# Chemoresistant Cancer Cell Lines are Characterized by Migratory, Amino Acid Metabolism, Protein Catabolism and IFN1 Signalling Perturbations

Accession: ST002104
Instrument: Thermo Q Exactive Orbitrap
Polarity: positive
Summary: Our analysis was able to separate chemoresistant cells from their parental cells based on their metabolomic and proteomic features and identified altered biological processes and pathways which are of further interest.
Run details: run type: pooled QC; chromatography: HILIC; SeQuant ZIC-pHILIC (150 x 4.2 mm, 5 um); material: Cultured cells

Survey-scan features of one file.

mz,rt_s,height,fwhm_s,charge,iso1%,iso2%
403.886,947,1.3e6,29,-,-,-
796.336,947,1.1e6,9,-,-,-
236.922,947,1.0e6,16,-,-,-
1043.807,947,1.0e6,9,-,-,-
363.245,947,9.2e5,19,-,-,-
1233.752,947,9.1e5,6,-,-,-
639.363,947,8.7e5,9,-,-,-
975.289,947,8.4e5,6,-,-,-
874.804,947,8.0e5,21,-,-,-
255.978,948,2.3e6,13,-,-,-
695.851,948,2.2e6,31,-,-,-
765.335,948,1.1e6,13,-,-,-
128.915,948,1.1e6,15,-,-,-
886.796,948,9.4e5,31,-,-,-
933.301,948,9.3e5,7,-,-,-
653.908,948,8.6e5,13,-,-,-
106.050,949,3.6e6,12,-,-,-
171.996,949,1.7e6,11,-,-,-
569.926,949,1.4e6,11,-,-,-
295.971,949,1.2e6,13,-,-,-
559.856,949,9.7e5,25,-,-,-
737.890,949,9.7e5,11,-,-,-
361.942,950,1.7e6,11,-,-,-
154.947,950,1.5e6,31,-,-,-
339.961,950,1.5e6,13,-,-,-
169.949,950,1.4e6,42,-,-,-
423.943,950,1.4e6,12,-,-,-
341.885,950,1.3e6,34,-,-,-
844.773,950,9.9e5,28,-,-,-
804.756,950,9.4e5,31,-,-,-
822.794,950,5.2e6,31,-,-,-
676.811,950,5.1e6,29,1,12,-
105.043,950,3.5e6,66,-,-,-
636.792,950,2.1e6,25,-,-,-
633.850,950,2.0e6,31,-,-,-
274.897,950,9.3e5,40,-,-,-
346.931,950,8.8e5,20,-,-,-
88.978,950,8.5e5,9,-,-,-
190.006,950,8.1e5,11,-,-,-
530.828,951,3.1e6,33,-,-,-
760.792,951,2.0e6,29,-,-,-
319.903,951,1.8e6,41,-,-,-
739.815,951,1.3e6,17,-,-,-
864.793,951,1.2e6,21,-,-,-
1115.761,951,1.2e6,30,-,-,-
759.322,951,1.0e6,27,-,-,-
655.834,951,8.9e5,20,-,-,-
948.796,951,8.3e5,11,-,-,-
552.810,952,4.9e6,29,-,-,-
128.961,952,2.8e6,31,-,-,-
895.785,952,2.1e6,26,-,-,-
1063.750,952,1.7e6,26,-,-,-
161.129,952,1.4e6,15,-,-,-
1031.779,952,1.3e6,24,1,84,-
1138.741,952,1.2e6,14,-,-,-
579.866,952,1.2e6,23,-,-,-
780.833,952,1.1e6,15,-,-,-
1054.756,952,8.3e5,20,-,-,-
706.841,952,8.3e5,23,-,-,-
748.832,952,7.9e5,6,-,-,-
549.869,953,2.2e6,34,-,-,-
885.797,953,2.0e6,32,-,-,-
937.776,953,1.9e6,20,-,-,-
658.774,953,1.3e6,24,-,-,-
382.905,953,1.2e6,30,-,-,-
790.322,953,1.1e6,9,-,-,-
170.950,953,9.9e5,37,-,-,-
634.852,953,9.4e5,34,-,-,-
1125.749,953,8.7e5,19,-,-,-
1000.279,953,8.6e5,13,-,-,-
831.812,954,3.5e6,26,-,-,-
1074.741,954,2.4e6,28,-,-,-
957.785,954,2.3e6,23,-,-,-
128.940,954,1.8e6,17,-,-,-
398.885,954,1.3e6,32,-,-,-
1221.725,954,1.3e6,30,1,63,-
832.313,954,1.2e6,21,-,-,-
612.872,954,1.1e6,26,-,-,-
1231.712,954,1.0e6,25,-,-,-
86.537,954,8.0e5,26,-,-,-
801.313,955,1.4e6,24,-,-,-
1116.747,955,1.1e6,24,-,-,-
916.296,955,1.0e6,12,-,-,-
1167.742,955,9.6e5,16,-,-,-
404.734,955,9.2e5,14,-,-,-
1158.725,956,2.4e6,26,-,-,-
1242.705,956,1.9e6,24,-,-,-
1021.758,956,1.7e6,21,-,-,-
1041.767,956,1.6e6,20,-,-,-
1105.739,956,1.5e6,23,-,-,-
1189.723,956,1.4e6,18,-,-,-
1053.261,956,1.3e6,10,-,-,-
1096.720,956,1.2e6,18,-,-,-
718.834,956,1.1e6,24,-,-,-
969.275,956,1.0e6,19,-,-,-
1179.233,956,9.4e5,17,-,-,-
146.027,956,8.8e5,8,-,-,-
1137.242,956,8.5e5,17,-,-,-
926.786,957,3.2e6,27,-,-,-
873.803,957,3.2e6,24,-,-,-
614.810,957,2.9e6,30,-,-,-
727.821,957,2.5e6,27,-,-,-
999.776,957,2.3e6,20,-,-,-
601.848,957,1.5e6,15,-,-,-
1012.739,957,1.1e6,25,-,-,-
802.814,957,1.0e6,37,-,-,-
250.161,957,9.9e5,9,-,-,-
874.304,957,9.0e5,26,-,-,-
508.847,958,5.4e6,33,-,-,-
758.820,958,4.9e6,26,-,-,-
358.893,958,4.5e6,39,-,-,-
906.776,958,4.1e6,29,-,-,-
842.802,958,4.0e6,26,-,-,-
769.811,958,2.7e6,25,-,-,-
990.758,958,2.6e6,26,-,-,-
853.792,958,2.5e6,23,-,-,-
811.802,958,2.4e6,27,-,-,-
928.758,958,1.4e6,24,-,-,-
571.851,958,1.2e6,31,1,49,-
927.286,958,1.2e6,27,-,-,-
320.905,958,1.0e6,32,-,-,-
1209.732,958,9.2e5,24,-,-,-
665.821,958,9.2e5,17,-,-,-
276.915,958,9.1e5,36,-,-,-
823.797,958,8.3e5,28,-,-,-
208.939,959,4.3e6,42,-,-,-
592.833,959,4.3e6,31,-,-,-
486.838,959,2.8e6,31,-,-,-
1094.749,959,2.5e6,16,1,35,-
1147.731,959,1.5e6,26,-,-,-
147.998,959,1.4e6,38,-,-,-
1083.757,959,1.2e6,23,-,-,-
948.778,959,1.0e6,20,-,-,-
1180.706,959,1.0e6,12,-,-,-
129.957,959,4.9e6,54,-,-,-
152.948,959,4.0e6,29,-,-,-
789.820,959,3.5e6,28,-,-,-
915.795,959,2.5e6,24,-,-,-
685.828,959,2.2e6,24,-,-,-
717.833,959,2.1e6,34,-,-,-
706.340,959,1.5e6,5,-,-,-
128.992,959,1.2e6,16,-,-,-
1095.251,959,8.1e5,10,2,108,-
192.033,960,4.1e6,28,-,-,-
527.888,960,3.2e6,38,-,-,-
1198.744,960,2.6e6,29,1,26,-
779.833,960,1.9e6,34,-,-,-
1178.733,960,1.5e6,26,-,-,-
1053.761,960,1.4e6,26,-,-,-
720.775,960,1.0e6,31,-,-,-
314.903,960,9.2e5,31,-,-,-
747.830,961,4.1e6,28,1,14,-
674.838,961,3.5e6,28,-,-,-
611.869,961,1.9e6,35,-,-,-
979.768,961,1.9e6,27,-,-,-
643.838,961,1.8e6,23,-,-,-
782.774,961,1.4e6,29,-,-,-
947.797,961,1.4e6,32,-,-,-
342.886,961,8.2e5,32,-,-,-
698.794,962,2.9e6,29,-,-,-
1010.769,962,2.4e6,29,-,-,-
128.967,962,2.2e6,12,-,-,-
465.887,962,1.5e6,31,-,-,-
896.287,962,1.1e6,22,-,-,-
550.871,962,1.1e6,32,-,-,-
88.979,962,9.3e5,17,-,-,-
717.331,962,8.7e5,31,-,-,-
128.915,963,1.2e6,21,-,-,-
190.954,963,1.1e6,44,-,-,-
1011.269,963,9.4e5,26,-,-,-
748.331,963,9.3e5,27,2,62,-
705.839,964,4.6e6,25,-,-,-
702.496,964,3.0e6,56,-,-,-
130.958,964,2.9e6,53,-,-,-
885.296,964,1.1e6,25,-,-,-
958.287,964,9.8e5,22,-,-,-
362.743,965,2.8e6,57,-,-,-
969.778,965,1.5e6,29,-,-,-
487.869,965,1.4e6,32,-,-,-
404.233,966,1.8e6,22,-,-,-
1262.712,966,9.4e5,23,-,-,-
843.803,966,9.1e5,17,-,-,-
759.822,966,9.0e5,15,-,-,-
663.847,967,3.4e6,29,-,-,-
621.856,967,2.3e6,13,-,-,-
590.857,967,1.4e6,24,-,-,-
128.991,967,1.1e6,11,-,-,-
413.861,968,1.1e6,15,-,-,-
528.889,969,1.6e6,34,-,-,-
477.332,969,1.2e6,56,-,-,-
359.922,969,1.2e6,32,-,-,-
466.888,969,9.1e5,18,-,-,-
347.958,969,8.8e5,54,-,-,-
363.244,969,7.9e5,14,-,-,-
563.893,972,1.2e6,37,-,-,-
829.791,972,1.2e6,10,-,-,-
734.820,972,1.0e6,21,-,-,-
871.780,972,8.8e5,11,-,-,-
416.877,973,3.3e6,18,-,-,-
1172.717,973,1.2e6,16,-,-,-
